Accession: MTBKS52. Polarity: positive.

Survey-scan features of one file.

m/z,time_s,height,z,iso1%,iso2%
128.954,120,2.8e1,-,-,-
702.084,121,3.0e1,-,-,-
311.110,121,2.6e1,-,-,-
780.243,121,8.5e1,-,-,-
649.181,121,2.8e1,-,-,-
288.190,122,3.2e1,-,-,-
116.075,122,6.5e1,-,-,-
258.138,122,4.8e1,-,-,-
284.086,123,7.1e1,-,-,-
285.093,123,1.6e1,-,-,-
474.179,123,2.9e1,-,-,-
171.109,125,1.7e1,-,-,-
307.065,126,2.7e1,-,-,-
326.164,126,2.2e1,-,-,-
143.124,126,1.7e1,-,-,-
141.962,126,5.3e1,-,-,-
347.095,126,2.9e1,-,-,-
307.060,128,2.4e1,-,-,-
102.019,128,1.5e1,-,-,-
128.955,128,3.7e1,-,-,-
333.162,129,1.9e1,-,-,-
203.136,129,4.5e1,-,-,-
230.150,129,2.2e1,-,-,-
464.050,129,1.9e1,-,-,-
481.077,131,3.7e1,-,-,-
158.003,131,2.5e1,-,-,-
158.962,132,7.0e1,-,-,-
130.972,132,4.4e1,-,-,-
148.063,132,1.5e1,-,-,-
574.073,134,1.6e1,-,-,-
269.102,134,5.4e1,-,-,-
296.116,136,5.1e1,-,-,-
181.063,138,3.9e1,-,-,-
141.059,138,2.2e1,-,-,-
253.110,138,2.2e1,-,-,-
189.122,139,8.3e1,-,-,-
325.075,139,1.6e1,-,-,-
304.136,139,1.6e1,-,-,-
286.133,140,5.5e1,-,-,-
132.104,140,1.4e1,-,-,-
286.128,140,5.1e1,-,-,-
388.193,140,5.1e1,-,-,-
215.133,143,4.6e1,-,-,-
271.067,143,2.3e1,-,-,-
217.152,143,8.8e1,-,-,-
179.048,143,4.6e1,-,-,-
141.962,143,4.1e1,-,-,-
318.157,144,3.7e1,-,-,-
111.023,144,1.8e1,-,-,-
275.095,144,1.7e1,-,-,-
535.088,145,4.2e1,-,-,-
305.110,145,6.1e1,-,-,-
300.154,145,2.4e1,-,-,-
305.106,146,7.0e1,-,-,-
121.089,146,2.6e1,-,-,-
169.048,146,5.0e1,-,-,-
187.058,147,4.4e1,-,-,-
138.059,147,1.7e1,-,-,-
247.123,148,8.4e1,-,-,-
130.969,148,3.9e1,-,-,-
166.081,148,1.7e1,-,-,-
434.137,149,3.7e1,-,-,-
116.073,150,2.7e1,-,-,-
376.151,151,1.9e1,-,-,-
534.187,153,3.6e1,-,-,-
103.058,153,4.5e1,-,-,-
120.785,153,2.1e1,-,-,-
149.061,154,6.2e1,1,10,-
188.033,154,5.2e1,-,-,-
141.962,155,4.4e1,-,-,-
179.063,155,5.1e1,-,-,-
130.971,155,3.4e1,-,-,-
130.012,155,1.5e1,-,-,-
745.308,156,6.8e1,-,-,-
434.139,156,6.3e1,-,-,-
344.071,156,4.4e1,-,-,-
111.023,156,1.9e1,-,-,-
368.080,156,8.4e1,-,-,-
128.954,156,4.3e1,-,-,-
338.087,156,3.5e1,-,-,-
362.177,156,3.0e1,-,-,-
288.186,156,2.0e1,-,-,-
332.168,157,3.8e1,-,-,-
317.172,158,4.8e1,-,-,-
169.050,158,2.3e1,-,-,-
200.143,158,2.0e1,-,-,-
308.076,158,8.5e1,-,-,-
369.978,158,6.1e1,-,-,-
370.985,159,3.6e1,-,-,-
252.067,159,1.8e1,-,-,-
217.102,159,3.3e1,-,-,-
261.034,160,4.1e1,-,-,-
165.052,160,4.1e1,-,-,-
227.098,160,2.9e1,-,-,-
221.116,162,7.5e1,-,-,-
242.097,162,6.3e1,-,-,-
405.135,162,3.8e1,-,-,-
304.169,163,2.5e1,-,-,-
186.955,163,1.8e1,-,-,-
130.014,164,1.7e1,-,-,-
281.138,165,5.2e1,-,-,-
229.108,165,2.2e1,-,-,-
243.129,166,3.5e1,-,-,-
516.197,166,3.3e1,-,-,-
260.153,167,8.3e1,-,-,-
159.029,167,5.1e1,-,-,-
185.125,167,2.3e1,-,-,-
242.141,167,5.2e1,-,-,-
143.117,167,2.0e1,-,-,-
130.971,168,4.7e1,-,-,-
422.135,168,4.5e1,-,-,-
186.952,169,1.8e1,-,-,-
130.012,169,1.5e1,-,-,-
346.180,170,3.7e1,-,-,-
254.077,170,2.4e1,-,-,-
102.019,171,1.6e1,-,-,-
132.105,171,5.6e1,-,-,-
159.030,171,4.5e1,-,-,-
189.120,172,6.9e1,-,-,-
231.164,174,8.0e1,-,-,-
360.201,174,5.3e1,-,-,-
360.190,175,5.3e1,-,-,-
470.112,175,1.7e1,-,-,-
116.078,175,1.6e1,-,-,-
128.954,175,4.1e1,-,-,-
135.104,176,5.6e1,-,-,-
158.003,176,3.3e1,-,-,-
318.152,177,2.8e1,-,-,-
213.152,177,1.6e1,-,-,-
359.209,178,4.2e1,-,-,-
102.018,180,2.1e1,-,-,-
146.059,181,2.9e1,-,-,-
239.139,182,1.8e1,-,-,-
298.083,182,8.6e1,-,-,-
197.992,184,2.4e1,-,-,-
917.154,184,1.8e1,1,39,-
149.042,186,1.4e1,-,-,-
265.147,188,7.5e1,-,-,-
116.075,188,2.1e1,-,-,-
886.139,188,7.2e1,-,-,-
348.152,188,2.4e1,-,-,-
294.140,189,2.1e1,-,-,-
158.962,189,8.8e1,-,-,-
158.003,190,3.3e1,-,-,-
186.953,191,2.4e1,-,-,-
166.088,191,1.9e1,-,-,-
192.064,191,1.9e1,-,-,-
223.100,192,5.1e1,-,-,-
206.097,192,8.5e1,-,-,-
438.128,192,1.5e1,-,-,-
209.088,193,2.2e1,-,-,-
353.071,193,8.1e1,-,-,-
406.111,193,7.6e1,-,-,-
231.057,193,3.5e1,-,-,-
335.066,193,2.1e1,-,-,-
483.013,194,6.7e1,-,-,-
743.143,194,3.4e1,-,-,-
267.125,194,6.7e1,-,-,-
237.114,195,8.2e1,-,-,-
727.144,196,5.9e1,-,-,-
392.161,196,1.9e1,-,-,-
128.954,196,3.9e1,-,-,-
338.069,198,7.6e1,-,-,-
420.122,198,6.4e1,-,-,-
195.065,199,2.6e1,-,-,-
261.136,200,6.3e1,-,-,-
265.146,200,3.6e1,-,-,-
128.955,200,3.1e1,-,-,-
757.148,201,9.0e1,-,-,-
209.149,201,3.4e1,-,-,-
186.955,201,2.5e1,-,-,-
345.200,201,1.9e1,-,-,-
111.987,201,1.5e1,-,-,-
730.102,202,8.4e1,-,-,-
563.088,202,2.5e1,-,-,-
581.113,203,8.1e1,-,-,-
525.206,203,4.2e1,-,-,-
346.216,203,3.8e1,-,-,-
190.049,203,3.7e1,-,-,-
158.000,203,2.8e1,-,-,-
141.958,204,2.8e1,-,-,-
236.087,204,2.1e1,-,-,-
141.961,205,3.6e1,-,-,-
147.044,205,3.1e1,-,-,-
158.004,208,3.4e1,-,-,-
111.025,210,1.9e1,-,-,-
102.020,210,1.7e1,-,-,-
128.954,211,3.6e1,-,-,-
130.969,212,5.4e1,-,-,-
259.104,212,4.6e1,-,-,-
259.098,212,4.2e1,-,-,-
530.227,212,2.2e1,-,-,-
102.015,212,1.7e1,-,-,-
417.201,213,2.5e1,-,-,-
334.024,213,6.6e1,-,-,-
594.761,213,5.7e1,-,-,-
743.140,213,5.7e1,-,-,-
127.079,213,5.3e1,-,-,-
342.157,213,3.0e1,-,-,-
262.107,214,3.7e1,-,-,-
162.024,214,2.7e1,-,-,-
186.952,214,2.1e1,-,-,-
295.116,215,6.4e1,-,-,-
293.105,215,5.5e1,-,-,-
1742.250,216,8.8e1,-,-,-
1214.094,216,8.5e1,1,79,56
603.089,216,6.2e1,-,-,-
619.070,216,2.7e1,-,-,-
611.076,216,1.7e1,-,-,-
608.064,217,6.7e1,2,67,-
634.022,217,5.1e1,-,-,-
680.016,217,3.8e1,-,-,-
629.077,217,2.1e1,-,-,-
634.515,217,1.6e1,-,-,-
653.074,217,1.5e1,-,-,-
436.149,217,8.5e1,-,-,-
128.954,219,3.8e1,-,-,-
177.050,219,8.4e1,-,-,-
177.053,220,8.0e1,-,-,-
565.114,220,3.6e1,-,-,-
293.100,220,7.2e1,-,-,-
727.147,220,5.0e1,1,66,-
262.110,220,1.7e1,-,-,-
141.964,221,2.9e1,-,-,-
212.159,221,3.7e1,-,-,-
111.022,221,2.4e1,-,-,-
439.075,221,1.4e1,-,-,-
773.145,222,7.6e1,-,-,-
113.968,222,6.4e1,-,-,-
359.211,222,2.2e1,-,-,-
263.129,223,3.3e1,-,-,-
255.115,223,2.8e1,-,-,-
772.256,223,1.5e1,-,-,-
102.015,223,1.5e1,-,-,-
130.011,224,1.5e1,-,-,-
141.960,224,3.4e1,-,-,-
186.952,224,1.8e1,-,-,-
667.808,225,2.4e1,-,-,-
391.174,225,1.8e1,-,-,-
743.140,226,4.6e1,-,-,-
158.004,226,2.8e1,-,-,-
681.024,227,6.4e1,-,-,-
1794.168,227,4.9e1,1,154,87
1766.196,227,2.0e1,-,-,-
597.100,228,9.2e1,-,-,-
1185.137,228,4.9e1,-,-,-
1193.180,228,3.4e1,1,59,-
1199.133,228,3.3e1,-,-,-
586.791,228,2.9e1,-,-,-
545.074,228,2.2e1,-,-,-
582.335,228,7.8e1,-,-,-
614.092,228,6.2e1,-,-,-
609.065,228,4.3e1,1,33,-
318.186,229,3.1e1,-,-,-
473.227,230,4.4e1,-,-,-
727.142,230,8.5e1,-,-,-
636.042,230,1.9e1,-,-,-
338.529,231,3.6e1,-,-,-
263.129,231,1.8e1,-,-,-
906.132,231,1.8e1,-,-,-
111.026,231,1.6e1,-,-,-
186.954,231,1.6e1,-,-,-
603.083,231,8.2e1,1,30,-
635.029,231,6.7e1,-,-,-
986.199,231,2.8e1,-,-,-
141.959,231,2.0e1,-,-,-
634.015,232,7.8e1,-,-,-
302.194,232,3.2e1,-,-,-
629.082,232,2.2e1,-,-,-
1725.257,232,8.9e1,-,-,-
1199.110,232,6.6e1,-,-,-
600.071,232,3.4e1,-,-,-
359.203,232,2.7e1,-,-,-
1709.283,233,7.3e1,-,-,-
130.970,233,3.0e1,-,-,-
328.018,234,3.0e1,-,-,-
757.130,234,4.7e1,-,-,-
177.051,234,1.7e1,-,-,-
209.151,235,7.8e1,-,-,-
349.123,235,2.3e1,-,-,-
111.023,235,1.7e1,-,-,-
635.077,235,4.5e1,-,-,-
447.066,236,6.3e1,-,-,-
627.109,236,5.8e1,-,-,-
544.998,236,4.1e1,-,-,-
634.097,236,3.3e1,-,-,-
649.073,236,3.6e1,-,-,-
459.153,237,3.2e1,-,-,-
788.141,237,3.0e1,-,-,-
158.002,237,2.6e1,-,-,-
153.125,237,1.9e1,-,-,-
179.065,237,1.8e1,-,-,-
640.221,238,8.0e1,-,-,-
365.121,238,4.9e1,-,-,-
325.120,238,7.1e1,-,-,-
158.963,239,7.5e1,1,12,-
130.013,239,1.7e1,-,-,-
130.968,239,4.6e1,-,-,-
141.963,239,4.1e1,-,-,-
557.224,239,3.6e1,-,-,-
597.106,240,4.7e1,-,-,-
128.953,240,3.8e1,-,-,-
583.102,240,3.6e1,-,-,-
111.021,240,1.9e1,-,-,-
207.135,240,3.0e1,-,-,-
406.178,241,2.6e1,-,-,-
593.214,242,1.6e1,-,-,-
110.023,242,1.4e1,-,-,-
603.072,243,3.3e1,-,-,-
592.570,243,3.0e1,-,-,-
665.024,243,4.7e1,-,-,-
1975.339,244,8.2e1,-,-,-
445.088,244,5.2e1,-,-,-
1520.135,245,5.4e1,-,-,-
1294.067,245,8.3e1,-,-,-
959.051,245,3.4e1,-,-,-
433.995,246,7.1e1,-,-,-
1069.020,246,5.9e1,-,-,-
787.168,246,8.2e1,-,-,-
365.119,247,3.1e1,-,-,-
581.112,247,5.4e1,-,-,-
465.076,247,4.2e1,-,-,-
169.046,247,3.3e1,-,-,-
151.039,248,6.9e1,-,-,-
111.023,248,2.1e1,-,-,-
580.116,248,1.4e1,-,-,-
159.105,248,4.4e1,-,-,-
186.953,248,2.2e1,-,-,-
618.021,249,6.7e1,-,-,-
774.132,249,6.2e1,-,-,-
957.034,249,2.3e1,-,-,-
619.024,249,5.7e1,-,-,-
593.092,249,4.8e1,-,-,-
589.079,249,2.8e1,-,-,-
1182.108,250,9.2e1,1,84,-
566.623,250,8.7e1,-,-,-
592.070,250,6.0e1,-,-,-
1747.193,250,5.3e1,-,-,-
1151.183,250,5.2e1,1,80,-
603.062,250,3.4e1,-,-,-
303.125,250,4.2e1,-,-,-
565.669,250,2.5e1,-,-,-
551.098,251,5.1e1,-,-,-
665.030,251,4.1e1,-,-,-
603.070,251,3.4e1,-,-,-
159.102,251,4.7e1,-,-,-
199.057,251,2.2e1,-,-,-
181.047,252,6.7e1,-,-,-
594.096,252,2.8e1,-,-,-
335.119,252,2.6e1,-,-,-
558.221,252,2.5e1,-,-,-
612.112,252,3.5e1,-,-,-
128.952,252,2.4e1,-,-,-
549.127,254,1.6e1,-,-,-
237.182,255,9.2e1,-,-,-
612.124,255,3.9e1,-,-,-
128.955,255,2.8e1,-,-,-
130.968,256,3.3e1,-,-,-
151.038,256,1.9e1,-,-,-
618.105,256,2.9e1,-,-,-
595.700,257,5.5e1,-,-,-
1246.118,257,2.5e1,-,-,-
1211.185,257,6.5e1,1,49,-
1189.220,257,6.5e1,-,-,-
650.038,257,5.8e1,-,-,-
619.083,257,5.1e1,-,-,-
1838.226,257,3.9e1,-,-,-
636.204,258,7.4e1,-,-,-
529.016,258,3.7e1,-,-,-
346.214,258,3.6e1,-,-,-
613.127,258,1.7e1,-,-,-
618.094,258,3.0e1,-,-,-
450.183,258,2.6e1,-,-,-
577.118,259,5.7e1,-,-,-
279.158,259,7.3e1,-,-,-
918.310,259,3.2e1,-,-,-
582.103,259,1.8e1,-,-,-
577.107,260,4.0e1,-,-,-
111.022,260,2.7e1,-,-,-
186.956,260,2.3e1,-,-,-
128.956,260,3.8e1,-,-,-
679.297,261,1.5e1,-,-,-
579.133,261,5.4e1,-,-,-
737.089,261,5.1e1,1,42,-
608.915,261,3.3e1,-,-,-
609.235,261,3.3e1,-,-,-
609.580,261,1.8e1,-,-,-
102.020,261,1.5e1,-,-,-
593.102,262,4.7e1,-,-,-
201.119,262,1.4e1,-,-,-
566.113,262,7.3e1,-,-,-
612.126,262,3.0e1,-,-,-
779.124,263,8.1e1,1,35,-
197.076,263,7.0e1,-,-,-
105.039,263,5.8e1,-,-,-
536.191,263,9.2e1,-,-,-
755.120,263,8.9e1,-,-,-
810.045,263,7.8e1,-,-,-
395.069,263,5.3e1,-,-,-
799.083,263,3.5e1,-,-,-
